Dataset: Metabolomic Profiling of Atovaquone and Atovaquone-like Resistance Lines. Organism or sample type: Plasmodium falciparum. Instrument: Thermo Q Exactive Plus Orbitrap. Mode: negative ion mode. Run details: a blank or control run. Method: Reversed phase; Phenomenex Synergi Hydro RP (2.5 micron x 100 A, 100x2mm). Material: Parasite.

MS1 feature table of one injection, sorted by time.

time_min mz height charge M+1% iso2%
10.66 352.159 2.9e5 1 14 -
10.66 281.062 8.5e4 - - -
10.67 243.085 8.3e4 - - -
10.68 159.939 2.7e5 - - -
10.68 114.093 9.7e4 - - -
10.69 209.043 7.3e4 - - -
10.69 253.070 6.6e4 - - -
10.70 127.040 3.7e5 1 9 -
10.70 341.318 3.6e5 1 20 -
10.70 285.255 2.5e5 1 17 -
10.70 342.229 1.4e5 1 18 -
10.70 127.077 1.2e5 - - -
10.70 275.198 1.1e5 - - -
10.70 343.261 1.1e5 - - -
10.70 290.198 1.0e5 - - -
10.70 265.169 9.7e4 - - -
10.70 227.054 8.5e4 - - -
10.71 132.924 2.7e5 - - -
10.71 345.276 2.7e5 1 23 -
10.71 328.123 2.6e5 - - -
10.71 136.077 2.3e5 - - -
10.71 330.102 1.8e5 - - -
10.71 344.245 1.6e5 1 17 -
10.71 359.292 1.6e5 1 21 -
10.71 196.134 1.2e5 - - -
10.71 357.240 1.2e5 1 24 -
10.71 204.943 1.1e5 - - -
10.71 118.927 1.1e5 - - -
10.71 113.926 1.1e5 - - -
10.71 294.255 1.0e5 - - -
10.71 330.229 1.0e5 - - -
10.71 382.154 9.7e4 - - -
10.71 360.240 9.3e4 - - -
10.71 340.123 6.7e4 - - -
10.71 327.229 6.5e4 - - -
10.71 303.229 6.5e4 - - -
10.71 230.870 6.4e4 - - -
10.71 287.198 6.2e4 - - -
10.71 151.088 6.1e4 - - -
10.71 282.208 5.9e4 - - -
10.71 243.171 5.7e4 - - -
10.71 328.250 5.5e4 - - -
10.71 254.176 5.3e4 - - -
10.71 359.256 5.3e4 - - -
10.72 131.944 2.6e5 - - -
10.72 141.056 2.2e5 - - -
10.72 343.033 1.8e5 - - -
10.72 128.950 1.4e5 - - -
10.72 463.013 7.9e4 - - -
10.72 157.051 7.1e4 - - -
10.72 207.150 6.6e4 - - -
10.72 312.091 6.6e4 - - -
10.72 240.161 6.3e4 - - -
10.72 299.198 6.2e4 - - -
10.72 292.153 5.6e4 - - -
10.73 300.010 2.5e5 1 18 -
10.73 275.045 1.5e5 - - -
10.73 366.994 1.2e5 - - -
10.73 189.980 8.1e4 - - -
10.73 331.261 6.7e4 - - -
10.73 302.999 5.7e4 - - -
10.73 357.049 5.3e4 - - -
10.74 158.939 1.4e5 - - -
10.74 188.972 1.0e5 - - -
10.74 283.029 8.9e4 - - -
10.74 329.017 6.2e4 - - -
10.74 538.999 5.8e4 - - -
10.74 270.975 5.5e4 - - -
10.75 456.996 2.3e5 1 16 -
10.75 340.995 6.7e4 - - -
10.76 220.996 4.0e5 1 7 -
10.76 201.026 3.9e5 1 13 15
10.76 390.144 2.0e5 1 17 -
10.76 238.969 1.6e5 - - -
10.76 192.959 1.2e5 - - -
10.76 416.981 8.7e4 - - -
10.76 222.956 7.8e4 - - -
10.76 394.961 7.6e4 - - -
10.76 143.035 6.8e4 - - -
10.76 403.024 6.5e4 - - -
10.76 219.977 6.5e4 - - -
10.76 416.197 6.4e4 - - -
10.76 474.968 6.4e4 - - -
10.76 498.984 6.0e4 - - -
10.76 334.978 5.7e4 - - -
10.76 442.980 5.7e4 - - -
10.76 174.955 5.3e4 - - -
10.77 316.979 3.9e5 1 9 40
10.77 454.174 2.8e5 - - -
10.77 392.966 1.9e5 - - -
10.77 360.977 1.7e5 1 11 -
10.77 220.960 1.5e5 - - -
10.77 527.338 1.2e5 - - -
10.77 247.014 1.2e5 - - -
10.77 530.160 9.6e4 1 29 -
10.77 302.963 9.4e4 - - -
10.77 398.982 8.6e4 - - -
10.77 289.024 6.2e4 - - -
10.77 218.981 5.8e4 - - -
10.78 358.155 1.6e5 - - -
10.78 440.158 6.9e4 - - -
10.78 231.979 5.8e4 - - -
10.81 204.124 2.1e5 - - -
10.81 392.139 8.0e4 - - -
10.82 232.975 1.1e5 - - -
10.97 199.023 1.3e5 - - -
11.01 306.229 1.7e5 - - -
11.02 282.169 2.1e5 1 15 -
11.02 177.077 1.5e5 - - -
11.02 161.046 6.6e4 - - -
11.03 215.179 6.1e4 - - -
11.04 344.281 7.3e4 - - -
11.05 274.203 2.8e5 - - -
11.05 260.187 6.6e4 - - -
11.06 216.188 1.0e5 - - -
11.06 364.172 6.0e4 - - -
11.07 378.188 2.1e5 1 16 -
11.07 278.195 6.5e4 - - -
11.10 310.169 3.8e5 - - -
11.10 213.039 1.6e5 - - -
11.10 277.202 9.4e4 - - -
11.10 390.287 8.6e4 1 29 -
11.10 340.211 8.0e4 - - -
11.10 321.232 7.5e4 - - -
11.11 368.154 2.7e5 1 15 -
11.11 320.206 8.0e4 - - -
11.12 275.203 1.6e5 - - -
11.14 429.370 1.6e5 - - -
11.14 451.352 1.5e5 - - -
11.14 388.271 1.2e5 1 21 -
11.14 366.178 6.0e4 - - -
11.17 211.038 2.2e5 - - -
11.17 211.059 1.3e5 - - -
11.20 113.061 7.4e4 - - -
11.21 143.035 2.2e5 - - -
11.23 219.087 2.1e5 - - -
11.24 116.035 1.4e5 - - -
11.28 241.070 1.5e5 1 12 -
11.28 400.202 8.1e4 - - -
11.29 248.114 5.3e4 - - -
11.34 313.022 6.4e4 - - -
11.35 209.059 1.0e5 - - -
11.35 218.103 5.6e4 - - -
11.36 324.216 1.4e5 - - -
11.37 231.019 1.4e5 - - -
11.37 166.087 5.8e4 - - -
11.38 219.087 2.2e5 1 13 -
11.39 406.219 5.5e4 - - -
11.42 262.130 2.0e5 - - -
11.46 345.011 5.6e4 - - -
11.48 234.106 1.2e5 - - -
11.48 127.040 5.7e4 - - -
11.49 409.041 1.0e5 - - -
11.49 277.129 5.9e4 - - -
11.51 263.007 3.0e5 - - -
11.51 202.109 6.5e4 - - -
11.54 261.134 1.7e5 - - -
11.57 361.086 6.4e4 - - -
11.58 127.040 5.9e4 - - -
11.59 151.061 2.5e5 - - -
11.61 216.161 2.6e5 - - -
11.61 127.040 5.4e4 - - -
11.65 355.069 2.1e5 - - -
11.66 151.061 2.3e5 - - -
11.66 189.077 1.5e5 - - -
11.67 291.039 1.0e5 - - -
11.68 301.097 1.0e5 - - -
11.70 265.003 1.1e5 - - -
11.72 280.159 7.1e4 - - -
11.72 274.069 6.0e4 - - -
11.77 194.095 3.2e5 - - -
11.77 151.061 2.6e5 1 7 -
11.77 196.093 1.2e5 - - -
11.78 307.114 6.6e4 - - -
11.80 232.119 2.9e5 - - -
11.80 155.033 2.9e5 - - -
11.80 164.889 5.6e4 - - -
11.80 229.057 5.3e4 - - -
11.81 131.071 3.2e5 - - -
11.81 211.059 1.5e5 - - -
11.81 224.127 1.3e5 - - -
11.81 183.033 1.1e5 - - -
11.81 417.334 8.0e4 - - -
11.81 119.032 6.0e4 - - -
11.81 153.016 5.6e4 - - -
11.81 149.043 5.5e4 - - -
11.82 265.031 7.2e4 - - -
11.83 246.135 2.6e5 - - -
11.85 211.059 1.3e5 - - -
11.85 304.158 5.7e4 - - -
11.88 263.150 8.3e4 - - -
11.92 179.093 7.2e4 - - -
11.95 204.122 1.2e5 - - -
11.95 286.239 1.0e5 1 20 -
11.95 174.077 9.0e4 - - -
11.95 383.100 7.1e4 - - -
11.96 115.004 2.7e5 - - -
11.96 198.083 9.9e4 - - -
11.96 149.063 5.9e4 - - -
11.97 127.040 5.8e4 - - -
